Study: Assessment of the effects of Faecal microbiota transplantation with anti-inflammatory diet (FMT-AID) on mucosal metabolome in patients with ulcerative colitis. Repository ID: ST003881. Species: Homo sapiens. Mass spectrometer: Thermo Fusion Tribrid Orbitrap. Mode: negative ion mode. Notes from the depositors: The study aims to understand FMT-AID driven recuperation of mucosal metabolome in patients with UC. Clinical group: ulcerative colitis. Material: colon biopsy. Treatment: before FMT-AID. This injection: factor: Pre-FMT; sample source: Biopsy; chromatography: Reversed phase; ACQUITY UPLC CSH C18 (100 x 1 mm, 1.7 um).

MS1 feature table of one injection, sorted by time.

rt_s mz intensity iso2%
669 429.180 1.3e5 36
669 550.425 8.7e4 -
669 665.431 6.2e4 -
669 530.436 5.7e4 -
669 295.228 5.3e4 -
669 485.212 5.3e4 -
669 411.208 5.0e4 -
669 691.400 4.7e4 -
669 816.747 4.5e4 -
669 765.533 4.1e4 -
669 656.426 3.9e4 -
669 297.145 3.7e4 -
669 613.524 2.7e4 -
669 483.370 2.5e4 -
669 626.410 2.4e4 -
669 507.370 2.1e4 -
669 178.014 2.0e4 -
669 712.494 2.0e4 -
669 566.480 2.0e4 -
669 481.257 1.7e4 -
671 77.270 2.4e5 -
671 698.288 1.8e5 -
671 671.269 1.4e5 -
671 767.244 1.2e5 -
671 639.558 8.5e4 -
671 397.169 8.0e4 -
671 440.225 3.2e4 -
671 199.098 2.0e4 -
671 221.131 1.6e4 -
673 249.150 1.4e5 -
673 77.381 1.2e5 -
673 717.411 1.2e5 -
673 299.202 7.6e4 -
673 596.491 2.8e4 -
675 634.335 1.1e5 -
675 556.319 7.1e4 -
675 448.284 6.7e4 -
675 239.060 4.0e4 -
677 578.220 8.1e4 -
677 642.442 5.1e4 -
677 614.270 4.8e4 -
677 695.505 2.3e4 -
677 449.328 1.9e4 -
678 367.242 2.4e5 -
678 564.345 1.4e5 -
678 369.239 7.7e4 -
678 419.266 5.9e4 -
678 333.221 5.3e4 -
678 506.290 3.8e4 -
678 194.046 3.0e4 -
678 180.030 2.9e4 -
680 359.035 1.6e5 -
680 504.311 1.3e5 -
680 467.240 1.3e5 -
680 685.519 1.3e5 -
680 429.196 1.2e5 -
680 347.260 9.0e4 -
680 275.169 7.6e4 -
680 389.224 5.6e4 -
680 479.195 5.5e4 -
680 451.284 5.1e4 -
680 461.223 3.9e4 -
680 130.929 3.7e4 -
680 102.938 3.6e4 -
680 394.264 3.4e4 -
680 194.906 2.9e4 -
680 210.041 2.7e4 -
680 392.209 2.7e4 -
680 747.520 2.6e4 -
680 764.546 2.5e4 -
682 100.935 1.6e5 -
682 146.966 1.5e5 -
682 353.201 1.3e5 -
682 130.946 1.0e5 -
682 778.570 1.0e5 -
682 534.357 9.5e4 -
682 483.273 8.9e4 -
682 556.496 8.7e4 -
682 152.035 8.7e4 -
682 309.153 8.4e4 -
682 434.305 8.1e4 -
682 546.467 7.5e4 34
682 463.293 6.2e4 -
682 746.544 5.9e4 -
682 451.295 5.8e4 -
682 323.169 5.7e4 -
682 560.446 5.6e4 -
682 447.185 5.4e4 -
682 424.276 4.9e4 -
682 800.545 4.6e4 -
682 587.465 4.1e4 -
682 885.552 4.0e4 -
682 441.253 3.8e4 -
682 688.493 3.7e4 -
682 408.216 3.7e4 -
682 535.228 3.7e4 -
682 555.274 3.4e4 -
682 130.948 3.3e4 -
682 768.541 3.3e4 -
682 426.273 3.2e4 -
682 738.510 3.1e4 -
682 435.289 3.0e4 -
682 445.246 2.9e4 -
682 467.279 2.8e4 -
682 307.159 2.8e4 -
682 433.273 2.6e4 -
682 775.552 2.5e4 -
682 481.191 2.5e4 -
682 643.445 2.5e4 -
682 329.024 2.4e4 -
682 273.080 2.4e4 -
682 301.239 2.3e4 -
682 132.926 2.1e4 -
682 138.056 2.1e4 -
682 174.987 2.0e4 -
682 162.020 1.9e4 -
682 396.147 1.9e4 -
682 277.181 1.9e4 -
682 291.164 1.8e4 -
683 309.175 2.2e5 18
683 485.273 2.0e5 -
683 507.274 1.7e5 -
683 117.936 1.2e5 -
683 524.336 9.2e4 -
683 383.354 9.1e4 -
683 397.227 6.8e4 -
683 182.046 6.2e4 -
683 570.476 5.1e4 -
683 341.180 4.9e4 -
683 498.290 4.8e4 -
683 263.166 4.6e4 -
683 327.164 3.3e4 -
683 439.253 3.0e4 -
683 173.995 3.0e4 -
683 387.115 3.0e4 -
683 511.305 2.8e4 -
683 382.131 2.4e4 -
683 337.206 2.3e4 -
683 126.905 2.2e4 -
683 321.220 2.0e4 -
683 514.286 1.9e4 -
685 133.923 2.1e5 -
685 554.347 1.4e5 -
685 283.138 1.4e5 -
685 110.976 1.4e5 -
685 509.289 1.2e5 -
685 115.917 9.7e4 -
685 486.300 7.6e4 -
685 572.259 5.4e4 -
685 297.143 4.3e4 -
685 173.468 4.2e4 -
685 449.268 3.4e4 -
685 355.196 3.0e4 -
685 492.310 2.8e4 -
685 183.030 2.8e4 -
685 199.007 2.6e4 -
685 437.327 2.4e4 -
685 563.336 2.3e4 -
685 300.263 1.9e4 -
685 337.185 1.9e4 -
687 102.932 1.8e5 -
687 386.195 1.5e5 -
687 115.923 1.1e5 -
687 227.202 1.0e5 -
687 421.227 1.0e5 -
687 411.270 9.4e4 -
687 257.228 8.0e4 -
687 779.566 7.2e4 -
687 299.160 7.0e4 -
687 130.947 6.3e4 -
687 295.138 6.0e4 -
687 134.922 5.6e4 -
687 750.531 5.3e4 -
687 493.294 5.2e4 -
687 131.915 5.2e4 -
687 295.189 5.0e4 -
687 207.012 4.9e4 -
687 652.499 4.7e4 -
687 666.515 4.4e4 -
687 311.158 3.6e4 -
687 557.499 3.3e4 -
687 802.562 3.2e4 -
687 617.512 2.9e4 -
687 339.164 2.3e4 -
687 183.012 2.3e4 -
687 484.277 2.3e4 -
687 426.227 2.2e4 -
687 114.056 1.9e4 -
687 152.002 1.9e4 -
687 886.556 1.9e4 -
687 137.035 1.7e4 -
687 119.035 1.6e4 -
689 752.546 2.0e5 28
689 395.242 1.4e5 -
689 393.172 6.2e4 -
689 592.363 4.6e4 -
689 259.028 4.4e4 -
689 508.277 4.0e4 -
689 491.360 4.0e4 -
689 449.149 3.8e4 -
689 571.498 2.7e4 -
689 339.174 2.0e4 -
690 504.310 2.3e5 -
690 377.143 2.3e5 -
690 720.270 1.7e5 -
690 703.280 1.4e5 -
690 427.180 1.3e5 -
690 345.205 9.3e4 -
690 339.215 7.2e4 -
690 526.352 6.8e4 -
690 693.251 6.6e4 -
690 716.568 6.2e4 -
690 203.002 5.9e4 -
690 157.012 5.6e4 -
690 188.986 5.5e4 -
690 429.323 3.9e4 -
690 130.941 3.5e4 -
690 366.144 3.5e4 -
690 451.343 3.5e4 -
690 100.936 3.3e4 -
690 333.136 2.5e4 -
690 500.296 2.3e4 -
690 97.931 2.2e4 -
690 171.947 2.1e4 -
690 122.025 2.1e4 -
690 198.041 2.0e4 -
690 785.580 1.9e4 -
690 130.949 1.7e4 -
690 269.140 1.6e4 -
692 600.522 1.4e5 -
692 355.159 1.1e5 -
692 581.527 5.9e4 -
692 319.265 4.7e4 -
692 84.730 4.4e4 -
692 590.493 4.2e4 -
692 830.563 3.0e4 -
692 598.519 2.3e4 -
692 609.559 2.1e4 -
692 787.232 1.9e4 -
692 343.140 1.6e4 -
692 354.150 1.5e4 -
694 514.276 2.0e5 -
694 269.249 1.3e5 -
694 531.274 9.9e4 -
694 337.236 8.3e4 -
694 667.473 4.9e4 -
694 585.330 3.9e4 -
694 742.549 3.9e4 -
694 686.468 3.6e4 -
694 311.159 3.1e4 -
694 367.180 2.3e4 -
694 506.326 1.9e4 -
694 554.480 1.8e4 -
694 344.076 1.8e4 -
696 443.248 1.9e5 -
696 226.966 8.2e4 -
696 230.997 8.2e4 -
696 473.324 2.1e4 -
696 209.067 1.6e4 -
698 530.287 1.4e5 -
698 410.328 5.9e4 -
698 568.363 5.1e4 -
698 489.254 4.1e4 -
698 562.225 2.5e4 -
698 304.104 1.6e4 -
700 530.271 1.9e5 -
700 486.282 9.0e4 -
700 112.052 3.8e4 -
700 311.180 2.4e4 -
700 297.163 2.2e4 -
701 668.458 1.2e5 -
701 353.143 1.0e5 -
701 375.252 7.4e4 -
701 805.220 4.0e4 -
701 492.310 3.5e4 -
701 548.298 2.9e4 -
701 405.196 2.7e4 -
701 423.185 1.8e4 -
701 530.325 1.3e4 -
703 599.501 8.8e4 -
703 744.424 6.3e4 -
703 455.196 5.4e4 -
703 253.217 4.8e4 -
703 437.223 3.6e4 -
703 672.507 3.2e4 -
703 574.478 2.7e4 -
703 457.191 2.3e4 -
703 774.530 1.9e4 -
703 401.149 1.9e4 -
703 150.934 1.5e4 -
703 392.242 1.4e4 -
703 394.176 1.2e4 -
705 815.555 6.7e4 -
705 262.912 2.7e4 -
705 375.276 2.6e4 -
705 365.247 2.5e4 -
705 436.193 2.1e4 -
705 833.515 1.8e4 -
705 353.307 1.5e4 -
705 278.875 1.2e4 -
705 350.110 1.2e4 -
706 450.300 2.3e5 -
706 365.141 1.7e5 -
706 660.370 1.3e5 -
706 552.368 1.1e5 -
706 146.923 1.1e5 -
706 102.933 4.6e4 -
706 574.423 4.5e4 -
706 622.410 4.1e4 -
706 148.919 3.8e4 -
706 433.129 2.5e4 -
706 330.900 2.5e4 -
706 734.396 2.2e4 -
706 591.413 1.6e4 -
706 739.534 1.5e4 -
706 411.095 1.4e4 -
706 518.287 1.4e4 -
706 800.547 1.3e4 -
706 309.102 1.3e4 -
706 145.087 1.0e4 -
708 304.914 8.2e4 -
708 328.904 7.3e4 -
708 378.919 7.1e4 -
708 737.539 4.0e4 -
708 396.892 3.6e4 -
708 297.144 3.0e4 -
708 288.937 2.9e4 -
708 447.144 2.6e4 -
708 255.125 2.4e4 -
708 176.960 2.3e4 -
708 174.952 1.8e4 -
708 458.862 1.7e4 -
708 90.933 1.4e4 -
708 161.948 1.1e4 -
708 495.099 1.1e4 -
708 451.087 1.0e4 -
710 192.929 2.0e5 -
710 471.243 9.8e4 -
710 160.977 9.5e4 -
710 194.924 8.2e4 -
710 208.922 5.5e4 -
710 528.265 4.2e4 -
710 441.127 2.5e4 -
710 369.128 2.2e4 -
710 571.290 1.9e4 -
710 597.306 1.7e4 -
712 310.932 1.7e5 -
712 146.961 9.7e4 -
712 260.902 5.2e4 -
712 512.270 4.6e4 -
712 148.939 3.8e4 -
712 390.875 2.6e4 -
712 155.002 2.4e4 -
712 440.890 2.3e4 -
712 324.883 1.9e4 -
712 453.232 1.7e4 -
712 217.952 1.6e4 -
712 294.886 1.5e4 -
712 132.982 1.4e4 -
712 230.892 1.3e4 -
712 396.878 1.3e4 -
712 212.979 1.1e4 -
712 356.924 1.1e4 -
713 191.946 1.3e5 -
713 464.315 1.3e5 -
713 510.254 1.1e5 -
713 254.623 8.2e4 -
713 198.932 5.3e4 -
713 322.887 4.7e4 -
713 178.949 4.6e4 -
713 328.890 2.6e4 -
713 355.112 2.5e4 -
713 427.112 2.3e4 -
713 268.869 2.1e4 -
713 174.960 2.1e4 -
713 130.947 2.0e4 -
713 159.947 2.0e4 -
713 595.290 1.9e4 -
713 433.237 1.6e4 -
713 620.293 1.6e4 -
715 260.917 7.6e4 -
715 115.923 6.0e4 -
715 534.358 3.8e4 -
715 372.902 3.4e4 -
715 259.934 3.4e4 -
715 510.284 2.9e4 -
715 544.268 2.4e4 -
715 182.900 2.3e4 -
715 112.987 2.0e4 -
715 168.989 1.6e4 -
715 409.237 1.6e4 -
715 174.960 1.6e4 -
715 382.131 1.5e4 -
715 398.887 1.4e4 -
715 484.238 1.3e4 -
715 312.973 1.3e4 -
715 508.877 1.2e4 -
717 175.959 6.8e4 -
717 256.029 6.1e4 -
717 153.019 2.2e4 -
